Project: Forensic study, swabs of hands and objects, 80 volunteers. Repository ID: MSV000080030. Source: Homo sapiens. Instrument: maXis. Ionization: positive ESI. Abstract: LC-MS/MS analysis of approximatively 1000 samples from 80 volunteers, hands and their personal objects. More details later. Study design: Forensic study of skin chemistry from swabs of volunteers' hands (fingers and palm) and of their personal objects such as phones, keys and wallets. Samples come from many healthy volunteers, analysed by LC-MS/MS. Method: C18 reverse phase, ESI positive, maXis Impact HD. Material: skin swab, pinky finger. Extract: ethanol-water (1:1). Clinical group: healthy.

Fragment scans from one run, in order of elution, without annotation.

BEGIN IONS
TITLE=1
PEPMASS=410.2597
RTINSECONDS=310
95.0890 87
121.0375 76
156.0829 71
183.1730 100
189.0938 72
200.1130 68
206.1019 79
210.1599 86
346.7141 79
371.1568 70
END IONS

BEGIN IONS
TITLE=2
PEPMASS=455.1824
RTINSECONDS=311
123.0403 46
151.0770 29
239.0865 89
239.1290 31
240.0911 31
261.1441 46
295.1230 33
309.7103 31
407.2909 34
455.1866 100
END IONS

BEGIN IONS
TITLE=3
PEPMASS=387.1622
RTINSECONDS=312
107.0685 49
125.1107 28
136.9205 34
190.9517 31
261.1722 32
291.2487 34
328.2165 47
341.1317 100
359.1378 30
377.1393 28
END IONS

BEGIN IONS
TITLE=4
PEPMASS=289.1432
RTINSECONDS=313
120.9563 100
138.9618 56
149.0995 65
155.1404 67
177.1303 59
179.0696 50
183.2138 64
188.1464 53
237.1105 61
249.1392 51
END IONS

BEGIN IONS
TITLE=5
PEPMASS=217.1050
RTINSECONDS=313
101.0587 26
111.0470 23
112.0790 23
155.0698 19
171.1027 21
173.0738 23
176.1264 28
199.1046 23
201.1378 21
217.1082 100
END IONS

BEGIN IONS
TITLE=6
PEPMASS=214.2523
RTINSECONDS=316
123.0712 13
137.0959 41
151.1504 33
171.1002 22
190.2437 4
214.2493 100
END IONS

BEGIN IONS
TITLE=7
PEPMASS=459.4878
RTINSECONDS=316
109.0961 44
117.8505 39
140.0537 35
212.2364 35
230.2483 100
231.2512 49
231.9900 34
338.2238 37
401.3193 35
457.2892 46
END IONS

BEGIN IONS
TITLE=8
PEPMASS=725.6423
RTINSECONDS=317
230.2480 100
231.2505 23
232.2517 6
431.2429 4
459.4876 49
460.4892 21
461.5016 6
END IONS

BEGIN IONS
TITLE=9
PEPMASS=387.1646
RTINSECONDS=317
101.9641 33
154.9311 45
175.0153 50
309.2021 33
331.1368 38
341.1266 100
359.1442 50
360.1378 38
364.1456 43
377.1505 42
END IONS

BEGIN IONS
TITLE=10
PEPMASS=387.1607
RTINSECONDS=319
136.9222 49
190.9535 43
195.0639 22
243.1576 22
268.2676 29
323.1244 32
341.1291 100
342.1239 28
343.1346 26
359.1385 62
END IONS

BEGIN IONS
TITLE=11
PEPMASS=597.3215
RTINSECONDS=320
177.0880 15
183.1009 22
232.1201 17
303.1994 17
311.1257 33
312.1275 21
442.1011 15
453.2596 15
595.3229 20
597.3279 100
END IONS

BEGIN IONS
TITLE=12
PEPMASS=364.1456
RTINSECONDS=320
99.0446 58
107.0837 82
136.9252 64
145.1070 52
168.0740 52
180.9894 52
196.1453 53
233.9165 60
341.1344 100
359.1462 57
END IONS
